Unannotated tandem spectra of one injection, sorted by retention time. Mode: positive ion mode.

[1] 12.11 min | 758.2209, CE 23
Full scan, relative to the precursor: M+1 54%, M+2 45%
m/z (Th) | height
299.0615 | 100
429.0876 | 55
503.1081 | 48
355.0698 | 46
281.0507 | 42
415.0366 | 37
359.0277 | 30
184.0733 | 27
341.0179 | 19
221.0846 | 18
239.0955 | 15
225.0435 | 14
149.0451 | 10
167.0558 | 9

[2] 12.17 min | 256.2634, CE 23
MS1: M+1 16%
m/z (Th) | height
256.2634 | 100
202.0779 | 1

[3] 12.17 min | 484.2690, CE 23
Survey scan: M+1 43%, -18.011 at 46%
m/z (Th) | height
484.2750 | 100
399.1781 | 12
107.9668 | 8
228.9705 | 6
89.0597 | 6
467.3596 | 6
228.9581 | 4
307.3537 | 4
133.0861 | 4
100.0133 | 4
127.8489 | 4
396.7435 | 4

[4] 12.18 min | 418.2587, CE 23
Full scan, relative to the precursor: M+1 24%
m/z (Th) | height
203.0822 | 100
395.3755 | 89
127.9160 | 86
355.0447 | 83

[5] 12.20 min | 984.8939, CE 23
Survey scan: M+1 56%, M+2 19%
m/z (Th) | height
103.1315 | 100
184.0741 | 88
228.9655 | 57
936.0938 | 45
328.0379 | 44
855.7433 | 44
195.0701 | 36

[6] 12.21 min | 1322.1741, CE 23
m/z (Th) | height
697.5883 | 100
698.5931 | 8
329.2451 | 4
228.9585 | 2
228.9729 | 2
936.6630 | 1
487.7202 | 1
226.8463 | 1
636.2347 | 1
220.0773 | 1
166.9994 | 1
273.8414 | 1
146.9010 | 1

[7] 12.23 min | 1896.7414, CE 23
m/z (Th) | height
647.5730 | 100
648.5762 | 52
279.2294 | 9
649.5797 | 2
228.9624 | 1
280.2322 | 1

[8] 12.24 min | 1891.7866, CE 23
m/z (Th) | height
369.3518 | 100
370.3545 | 25
1602.2103 | 9
698.4251 | 9
351.8138 | 9
428.6447 | 9
505.8319 | 9
204.4151 | 8
424.3046 | 8

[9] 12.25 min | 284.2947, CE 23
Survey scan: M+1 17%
m/z (Th) | height
284.2945 | 100

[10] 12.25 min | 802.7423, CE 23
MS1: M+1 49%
m/z (Th) | height
228.9701 | 100
102.1277 | 97
624.5228 | 61
607.8030 | 46
124.9026 | 42
160.9370 | 42
370.7903 | 42
740.3832 | 40
730.3849 | 39

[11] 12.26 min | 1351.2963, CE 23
m/z (Th) | height
202.0891 | 100
982.1418 | 65
318.9568 | 58
1118.0638 | 55
383.1060 | 55
458.2234 | 55
235.1793 | 53
286.0352 | 52

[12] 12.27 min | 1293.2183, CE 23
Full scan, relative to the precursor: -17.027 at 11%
m/z (Th) | height
369.3515 | 100
228.9637 | 6
370.3557 | 3
135.1172 | 3
161.1323 | 3
243.2111 | 3
202.0889 | 2
147.1175 | 2
149.1328 | 2
614.7839 | 2
203.1805 | 2
229.1951 | 2
1236.3628 | 1
863.2672 | 1

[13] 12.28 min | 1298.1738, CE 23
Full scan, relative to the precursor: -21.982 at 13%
m/z (Th) | height
673.5883 | 100
647.5743 | 9
674.5926 | 7
305.2451 | 6
228.9645 | 2

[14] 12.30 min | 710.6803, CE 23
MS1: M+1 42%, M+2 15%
m/z (Th) | height
261.1056 | 100
122.9296 | 99
271.6997 | 92
452.1948 | 92
634.5252 | 80
149.9613 | 76

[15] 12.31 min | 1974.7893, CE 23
m/z (Th) | height
673.5882 | 100
674.5916 | 55
305.2448 | 6
675.5970 | 2

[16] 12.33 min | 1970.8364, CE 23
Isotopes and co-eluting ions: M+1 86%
m/z (Th) | height
369.3515 | 100
370.3542 | 28
228.9637 | 7
1898.3431 | 7
868.0186 | 7
634.4593 | 6
189.2698 | 6
1696.8756 | 6
541.6395 | 6
726.0889 | 6
252.4393 | 6
270.8041 | 6
400.4416 | 5

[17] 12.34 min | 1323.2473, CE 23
m/z (Th) | height
673.5881 | 100
305.2449 | 6
370.3551 | 3
369.3506 | 2
371.3583 | 1
228.9625 | 1

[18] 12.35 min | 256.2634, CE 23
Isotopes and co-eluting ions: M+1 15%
m/z (Th) | height
256.2631 | 100

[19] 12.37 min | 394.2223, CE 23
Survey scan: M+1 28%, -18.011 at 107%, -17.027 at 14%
m/z (Th) | height
228.9650 | 100
238.0788 | 43
111.1478 | 40
257.9864 | 39

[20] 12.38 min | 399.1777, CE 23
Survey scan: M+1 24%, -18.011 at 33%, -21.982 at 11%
m/z (Th) | height
399.1776 | 100
134.1177 | 1
116.1069 | 1
380.3525 | 1
228.9602 | 1
81.0699 | 1
57.0699 | 1

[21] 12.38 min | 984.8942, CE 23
m/z (Th) | height
103.1310 | 100
184.0734 | 60
624.5488 | 53
616.3504 | 47
482.4402 | 46
522.3768 | 44
668.8267 | 44
165.9503 | 44
508.5129 | 44
122.8949 | 44
578.2507 | 42
617.7269 | 42
606.6435 | 40
459.8401 | 40

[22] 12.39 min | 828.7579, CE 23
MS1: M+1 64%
m/z (Th) | height
102.1276 | 100
228.9645 | 52
360.1790 | 12
114.9343 | 12
202.7775 | 12
411.7440 | 12
725.5865 | 11

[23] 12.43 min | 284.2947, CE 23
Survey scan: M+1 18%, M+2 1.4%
m/z (Th) | height
284.2943 | 100

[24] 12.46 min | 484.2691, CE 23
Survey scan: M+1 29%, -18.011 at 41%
m/z (Th) | height
484.2742 | 100
399.1774 | 15
107.9669 | 9
228.9604 | 9
89.0596 | 8
133.0860 | 8
237.0442 | 5
445.4460 | 4

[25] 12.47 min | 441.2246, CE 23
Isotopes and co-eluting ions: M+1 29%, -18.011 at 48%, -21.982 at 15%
m/z (Th) | height
441.2243 | 100
228.9609 | 1

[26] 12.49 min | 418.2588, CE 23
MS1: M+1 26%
m/z (Th) | height
228.9677 | 100
62.0269 | 27
330.8620 | 25

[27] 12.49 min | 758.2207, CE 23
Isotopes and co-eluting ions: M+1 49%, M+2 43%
m/z (Th) | height
299.0612 | 100
429.0886 | 69
503.1068 | 66
355.0699 | 62
415.0370 | 48
281.0509 | 48
184.0732 | 38
359.0281 | 37
221.0846 | 21
239.0955 | 20
149.0452 | 19
341.0182 | 17
295.1031 | 14
160.1164 | 6

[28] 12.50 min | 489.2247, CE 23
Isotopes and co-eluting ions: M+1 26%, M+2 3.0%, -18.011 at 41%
m/z (Th) | height
489.2253 | 100
377.1884 | 3
433.2509 | 3
303.9118 | 1
113.0601 | 1
136.9639 | 1
89.0889 | 1
290.0385 | 1

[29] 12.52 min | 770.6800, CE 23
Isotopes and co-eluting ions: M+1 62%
m/z (Th) | height
770.6739 | 100
369.3512 | 49
228.9670 | 21
386.9177 | 8
124.9198 | 7

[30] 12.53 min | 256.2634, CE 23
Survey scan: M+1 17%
m/z (Th) | height
256.2632 | 100

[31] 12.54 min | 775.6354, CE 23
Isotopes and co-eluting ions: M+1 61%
m/z (Th) | height
775.6348 | 100
407.2920 | 12
228.9642 | 2
202.0657 | 1
376.6663 | 1
412.7102 | 1
121.1002 | 1

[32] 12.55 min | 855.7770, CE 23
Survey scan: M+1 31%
m/z (Th) | height
581.5405 | 100
582.5435 | 67
553.5084 | 51
580.5370 | 50
554.5125 | 37
552.5063 | 31
102.1277 | 23
551.5026 | 11
581.4863 | 8
579.5326 | 7
129.8687 | 4
103.1310 | 4
200.0281 | 4
389.4768 | 4

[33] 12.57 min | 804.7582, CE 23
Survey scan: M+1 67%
m/z (Th) | height
102.1275 | 100
228.9671 | 52
202.0658 | 32
475.4519 | 26
116.1444 | 26
279.8322 | 21
118.0905 | 20
189.8858 | 20
638.8466 | 20
91.1025 | 19
150.0255 | 19
574.8986 | 19

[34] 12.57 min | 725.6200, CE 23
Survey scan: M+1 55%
m/z (Th) | height
725.6190 | 100
357.2762 | 12

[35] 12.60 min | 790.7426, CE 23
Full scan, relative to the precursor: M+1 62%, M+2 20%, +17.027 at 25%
m/z (Th) | height
605.5490 | 100
606.5516 | 23
184.0736 | 17
491.3737 | 15
170.9106 | 11
145.0671 | 10
121.8890 | 10
275.0617 | 9
214.8390 | 9
89.0002 | 9
284.7505 | 9
364.1893 | 9

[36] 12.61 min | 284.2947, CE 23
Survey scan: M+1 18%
m/z (Th) | height
284.2946 | 100

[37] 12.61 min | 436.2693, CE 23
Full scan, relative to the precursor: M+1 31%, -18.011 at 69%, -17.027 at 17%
m/z (Th) | height
228.9708 | 100
149.0140 | 29
244.8907 | 27
51.0748 | 26
330.9741 | 26

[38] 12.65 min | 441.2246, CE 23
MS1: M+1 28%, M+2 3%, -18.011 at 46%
m/z (Th) | height
441.2245 | 100
228.9642 | 2
171.9563 | 1
64.9774 | 1

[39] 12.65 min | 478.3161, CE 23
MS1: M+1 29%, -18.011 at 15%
m/z (Th) | height
228.9625 | 100
257.2188 | 42
211.0920 | 39
185.8854 | 39
155.8640 | 39
237.0396 | 37
75.1084 | 31
110.1091 | 30

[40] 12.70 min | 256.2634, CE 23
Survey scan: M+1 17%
m/z (Th) | height
256.2633 | 100
202.0778 | 1

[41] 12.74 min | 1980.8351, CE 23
m/z (Th) | height
675.6040 | 100
676.6073 | 53
307.2610 | 12
228.9685 | 4
202.0658 | 3
677.6156 | 2
676.6807 | 2
228.9550 | 2
517.1269 | 2
256.7181 | 2
165.4160 | 2
165.6765 | 2
179.2382 | 2
217.8283 | 1

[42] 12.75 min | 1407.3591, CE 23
m/z (Th) | height
228.9609 | 100
228.9732 | 72
661.9734 | 59
568.4598 | 58
267.1140 | 57
595.5479 | 53
280.9051 | 52
316.1808 | 51
563.5029 | 49

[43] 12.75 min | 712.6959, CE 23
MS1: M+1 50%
m/z (Th) | height
562.9691 | 100
225.0138 | 95
332.7397 | 94
132.0259 | 83
211.0024 | 77

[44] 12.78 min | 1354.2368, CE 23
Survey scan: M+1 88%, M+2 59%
m/z (Th) | height
701.6193 | 100
675.6043 | 9
702.6248 | 8
333.2757 | 7
228.9714 | 4
1132.2404 | 2
1228.1254 | 2
408.7114 | 2
1171.0912 | 1
145.1838 | 1
500.4725 | 1
189.9997 | 1

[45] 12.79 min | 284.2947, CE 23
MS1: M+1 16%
m/z (Th) | height
284.2944 | 100

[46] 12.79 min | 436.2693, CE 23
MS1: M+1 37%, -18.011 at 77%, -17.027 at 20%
m/z (Th) | height
228.9698 | 100
368.0867 | 34
275.8498 | 30
72.9254 | 29
103.8541 | 29
355.9048 | 29
202.8989 | 28
216.7937 | 28
373.9835 | 27

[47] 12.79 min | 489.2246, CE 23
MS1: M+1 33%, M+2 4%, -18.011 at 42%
m/z (Th) | height
489.2251 | 100
228.9662 | 3
433.2501 | 3
377.1865 | 2
401.8195 | 1
198.9192 | 1

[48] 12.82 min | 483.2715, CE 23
m/z (Th) | height
399.1774 | 100
133.0860 | 36
467.3573 | 29
348.2190 | 24
143.8991 | 22
228.9620 | 21
356.3241 | 20
76.0034 | 19
370.6761 | 19
64.0728 | 17

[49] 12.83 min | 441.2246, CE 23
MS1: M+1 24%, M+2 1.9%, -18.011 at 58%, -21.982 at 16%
m/z (Th) | height
441.2241 | 100
228.9682 | 1

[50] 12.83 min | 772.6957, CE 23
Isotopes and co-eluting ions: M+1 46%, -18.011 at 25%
m/z (Th) | height
369.3520 | 100
228.9661 | 36
184.0737 | 36
295.1046 | 35
180.0577 | 24
725.3135 | 20
170.7901 | 18
249.2135 | 17
107.0966 | 16

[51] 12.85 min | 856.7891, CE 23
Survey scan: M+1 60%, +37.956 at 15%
m/z (Th) | height
102.1277 | 100
228.9671 | 29
210.2627 | 11
748.8087 | 11
165.9391 | 10
617.3401 | 9
340.8228 | 9
303.8924 | 9

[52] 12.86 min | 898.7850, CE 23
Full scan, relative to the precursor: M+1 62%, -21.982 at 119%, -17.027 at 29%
m/z (Th) | height
601.5173 | 100
599.5026 | 73
898.7920 | 51
603.5316 | 13
600.5071 | 10
881.7565 | 6
602.5198 | 4
337.2734 | 4
228.9698 | 4
597.4893 | 3
184.0732 | 3
263.2365 | 3
339.2905 | 3
123.1169 | 2

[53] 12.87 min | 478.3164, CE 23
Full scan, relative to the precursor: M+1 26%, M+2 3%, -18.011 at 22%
m/z (Th) | height
228.9671 | 100
202.0890 | 57
108.4816 | 29
51.8407 | 27
54.4026 | 27
60.8617 | 25

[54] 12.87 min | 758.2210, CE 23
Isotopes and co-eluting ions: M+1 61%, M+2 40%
m/z (Th) | height
299.0616 | 100
429.0889 | 73
503.1076 | 64
281.0509 | 51
415.0360 | 44
355.0695 | 39
359.0281 | 36
221.0838 | 22
239.0952 | 21
228.9664 | 21
184.0737 | 20
341.0184 | 14
295.1029 | 10
149.0450 | 9

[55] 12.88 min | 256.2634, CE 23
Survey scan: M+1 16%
m/z (Th) | height
256.2632 | 100

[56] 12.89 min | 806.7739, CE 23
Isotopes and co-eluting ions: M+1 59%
m/z (Th) | height
228.9705 | 100
202.0888 | 93
102.1278 | 91
550.7747 | 54
228.9568 | 53
237.0495 | 52
441.5227 | 52
370.2184 | 51
235.8473 | 50
241.2330 | 46
184.0735 | 46

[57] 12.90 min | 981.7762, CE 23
m/z (Th) | height
355.0699 | 100
221.0843 | 50
429.0880 | 49
299.0614 | 48
356.0704 | 33
281.0502 | 33
223.0641 | 29
371.1004 | 28
430.0883 | 28
357.0683 | 24
239.0947 | 23
225.0427 | 22
295.1031 | 21
359.0277 | 21

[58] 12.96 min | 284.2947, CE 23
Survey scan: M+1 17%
m/z (Th) | height
284.2945 | 100
202.0776 | 1

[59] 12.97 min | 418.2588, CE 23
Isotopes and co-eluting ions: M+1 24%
m/z (Th) | height
228.9677 | 100
96.9955 | 43
364.2650 | 42

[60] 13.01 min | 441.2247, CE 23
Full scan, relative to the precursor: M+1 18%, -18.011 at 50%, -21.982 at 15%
m/z (Th) | height
441.2243 | 100
228.9678 | 2

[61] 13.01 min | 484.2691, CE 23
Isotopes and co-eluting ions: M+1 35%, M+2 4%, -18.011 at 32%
m/z (Th) | height
484.2751 | 100
399.1784 | 15
228.9599 | 9
107.9669 | 8
89.0597 | 7
133.0868 | 5
467.3581 | 5
52.9705 | 4
293.8904 | 4
358.6865 | 4
131.8820 | 3
211.2349 | 3
211.8481 | 3

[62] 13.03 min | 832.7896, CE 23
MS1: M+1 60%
m/z (Th) | height
355.0699 | 100
102.1277 | 55
299.0614 | 33
356.0715 | 25
281.0514 | 18
221.0848 | 16
415.0367 | 13
239.0941 | 13
429.0899 | 13
202.0658 | 11
356.0454 | 7
503.1082 | 7
630.6836 | 6
557.3208 | 6

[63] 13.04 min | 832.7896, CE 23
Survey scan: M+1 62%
m/z (Th) | height
355.0701 | 100
102.1277 | 84
356.0695 | 64
357.0687 | 44
299.0617 | 37
228.9720 | 31
281.0502 | 27
221.0840 | 25
747.4902 | 22
202.0890 | 21
228.9573 | 20
429.0867 | 20
300.0627 | 19
431.0898 | 16

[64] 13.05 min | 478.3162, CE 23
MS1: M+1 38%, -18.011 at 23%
m/z (Th) | height
228.9654 | 100
51.9315 | 23
155.9377 | 22
129.0885 | 22
140.1233 | 21
193.0943 | 20

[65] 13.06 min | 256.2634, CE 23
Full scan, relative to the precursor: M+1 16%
m/z (Th) | height
256.2631 | 100

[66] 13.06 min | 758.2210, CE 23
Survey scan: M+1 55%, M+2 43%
m/z (Th) | height
299.0613 | 100
503.1064 | 64
429.0879 | 64
281.0509 | 58
415.0365 | 51
359.0277 | 46
355.0695 | 45
239.0947 | 23
221.0847 | 22
228.9673 | 20
184.0734 | 18
149.0451 | 16
341.0188 | 11
167.0553 | 11

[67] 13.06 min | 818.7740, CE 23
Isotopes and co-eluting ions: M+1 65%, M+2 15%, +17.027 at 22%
m/z (Th) | height
228.9692 | 100
202.0889 | 65
184.0734 | 38
229.1994 | 37
418.7984 | 35
105.0876 | 33
203.0707 | 32
241.0797 | 31
693.5638 | 31

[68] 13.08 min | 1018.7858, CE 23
m/z (Th) | height
355.0697 | 100
429.0885 | 58
299.0616 | 43
221.0842 | 42
356.0699 | 29
239.0950 | 29
430.0885 | 21
281.0509 | 20
357.0673 | 20
295.1027 | 19
359.0277 | 17
223.0638 | 17
371.0991 | 16
225.0429 | 16

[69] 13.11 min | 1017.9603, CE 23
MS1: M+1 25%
m/z (Th) | height
355.0700 | 100
429.0885 | 47
299.0619 | 42
221.0839 | 33
223.0642 | 28
295.1034 | 24
281.0515 | 22
239.0956 | 20
225.0433 | 19
359.0286 | 18
149.0452 | 16
202.0889 | 13
356.0694 | 13
503.1062 | 10

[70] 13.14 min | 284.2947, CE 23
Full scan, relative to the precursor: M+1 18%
m/z (Th) | height
284.2945 | 100

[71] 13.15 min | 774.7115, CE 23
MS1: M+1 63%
m/z (Th) | height
228.9734 | 100
184.0736 | 96
228.9588 | 80
369.3515 | 54
332.9417 | 46
87.0801 | 41
566.1226 | 37

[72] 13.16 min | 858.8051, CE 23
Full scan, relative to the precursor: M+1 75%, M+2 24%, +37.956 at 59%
m/z (Th) | height
102.1276 | 100
202.0889 | 26
228.9619 | 23
228.9735 | 14
150.8236 | 13
719.4901 | 13
167.0635 | 12
503.3836 | 12

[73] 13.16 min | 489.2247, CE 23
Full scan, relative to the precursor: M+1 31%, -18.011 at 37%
m/z (Th) | height
489.2254 | 100
228.9686 | 1
377.1905 | 1
202.0892 | 1
433.2520 | 1
116.8688 | 1
316.0684 | 1
302.2933 | 1
396.7913 | 1
64.9088 | 1
67.9839 | 1
359.2339 | 1

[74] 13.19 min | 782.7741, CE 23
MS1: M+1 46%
m/z (Th) | height
102.1277 | 100
184.0736 | 41
519.7708 | 24
215.8581 | 21
350.2519 | 20
728.3262 | 20
261.9662 | 19
457.8513 | 18
237.8833 | 18

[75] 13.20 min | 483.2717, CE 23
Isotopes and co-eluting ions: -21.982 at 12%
m/z (Th) | height
399.1773 | 100
228.9700 | 73
107.9671 | 37
202.0891 | 35
133.0862 | 31
52.9597 | 28
312.0643 | 28
260.0516 | 24
269.8694 | 23
453.5428 | 21
412.7231 | 21
88.9479 | 20

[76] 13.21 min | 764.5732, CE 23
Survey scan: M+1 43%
m/z (Th) | height
102.1278 | 100
663.4534 | 21
607.3911 | 15
202.0774 | 14
228.9726 | 6
228.9588 | 5
369.7888 | 4
491.3711 | 4
551.3310 | 4
610.3496 | 3
172.1404 | 3
494.4326 | 3

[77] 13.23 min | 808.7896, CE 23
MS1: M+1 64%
m/z (Th) | height
202.0783 | 100
184.0742 | 55
228.9713 | 47
102.1280 | 44
228.9590 | 38
405.0522 | 27
631.8181 | 26
414.8147 | 26
137.0857 | 24
375.9810 | 23
114.0866 | 23

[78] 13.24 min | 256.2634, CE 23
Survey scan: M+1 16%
m/z (Th) | height
256.2634 | 100

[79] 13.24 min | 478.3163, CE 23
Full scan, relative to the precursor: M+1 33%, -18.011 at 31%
m/z (Th) | height
202.0771 | 100
228.9705 | 49
228.9579 | 23
262.1790 | 20
105.0472 | 19
335.0315 | 18
91.8773 | 17
106.0297 | 15

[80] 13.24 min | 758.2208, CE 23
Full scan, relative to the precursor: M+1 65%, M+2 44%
m/z (Th) | height
299.0620 | 100
429.0889 | 70
503.1071 | 67
355.0704 | 58
281.0508 | 52
359.0286 | 42
415.0365 | 41
202.0779 | 21
221.0845 | 21
184.0734 | 20
228.9675 | 14
341.0188 | 13
149.0453 | 12
239.0948 | 11

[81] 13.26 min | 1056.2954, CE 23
m/z (Th) | height
355.0699 | 100
429.0883 | 49
356.0704 | 47
221.0842 | 44
299.0612 | 42
239.0948 | 31
281.0508 | 25
223.0640 | 23
430.0882 | 23
357.0688 | 21
359.0282 | 19
371.0986 | 18
225.0429 | 17
295.1025 | 17

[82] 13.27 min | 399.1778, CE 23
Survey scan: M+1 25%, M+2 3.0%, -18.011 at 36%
m/z (Th) | height
399.1774 | 100
116.1068 | 1
134.1177 | 1
380.3526 | 1
381.3556 | 1

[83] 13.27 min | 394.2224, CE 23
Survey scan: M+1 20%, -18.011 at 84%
m/z (Th) | height
228.9712 | 100
228.9567 | 83
219.9501 | 39
220.7614 | 38
88.0869 | 38
377.4320 | 38
390.7677 | 35
313.7441 | 34
142.1434 | 34
194.8753 | 34
233.9868 | 34
192.8665 | 33
316.0757 | 33
155.0320 | 32

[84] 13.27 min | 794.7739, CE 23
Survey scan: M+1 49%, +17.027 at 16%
m/z (Th) | height
228.9592 | 100
228.9739 | 100
209.1182 | 62
344.1096 | 57
184.0736 | 55
677.2122 | 47

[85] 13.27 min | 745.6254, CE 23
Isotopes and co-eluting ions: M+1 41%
m/z (Th) | height
202.0657 | 100
184.0731 | 79
228.9673 | 66
141.1781 | 53
277.8221 | 49
612.7999 | 47
502.4611 | 44
254.0851 | 42
129.1466 | 42
250.8729 | 41
90.8878 | 41

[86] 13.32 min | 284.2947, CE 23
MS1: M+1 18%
m/z (Th) | height
284.2946 | 100

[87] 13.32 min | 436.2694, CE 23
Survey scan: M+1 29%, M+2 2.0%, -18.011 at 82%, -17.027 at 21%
m/z (Th) | height
228.9703 | 100
376.9349 | 61
61.9055 | 57
228.9578 | 57
416.3682 | 57
83.9364 | 50
183.1826 | 50
115.9692 | 48
389.2792 | 48
179.2156 | 45

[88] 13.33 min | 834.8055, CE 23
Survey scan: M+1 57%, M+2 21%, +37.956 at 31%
m/z (Th) | height
357.0668 | 100
355.0710 | 93
102.1278 | 79
356.0714 | 66
747.4916 | 65
202.0889 | 37
620.4955 | 26
565.0394 | 26
221.0844 | 24
220.7939 | 24
625.9457 | 23
390.1542 | 22
372.9101 | 21
353.3368 | 21

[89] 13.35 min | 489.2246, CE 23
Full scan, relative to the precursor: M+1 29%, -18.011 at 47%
m/z (Th) | height
489.2251 | 100
433.2509 | 3
228.9716 | 2
377.1893 | 1
228.9569 | 1
201.0702 | 1
325.0410 | 1
90.0965 | 1
208.0563 | 1

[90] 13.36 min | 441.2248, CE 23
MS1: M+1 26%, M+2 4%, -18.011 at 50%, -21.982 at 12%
m/z (Th) | height
441.2244 | 100
228.9620 | 1

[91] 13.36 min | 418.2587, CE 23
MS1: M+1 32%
m/z (Th) | height
228.9662 | 100
418.2588 | 25
358.1520 | 23
67.9884 | 22
116.0111 | 21

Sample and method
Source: Homo sapiens
Mass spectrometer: Thermo Orbitrap Exploris 240
Time: 72 hours post infection
Material: cultured fibroblast cells
Treatment: HCMV infection (TB40/E-GFP)
Strain: HFF-hTERT fibroblasts
Title: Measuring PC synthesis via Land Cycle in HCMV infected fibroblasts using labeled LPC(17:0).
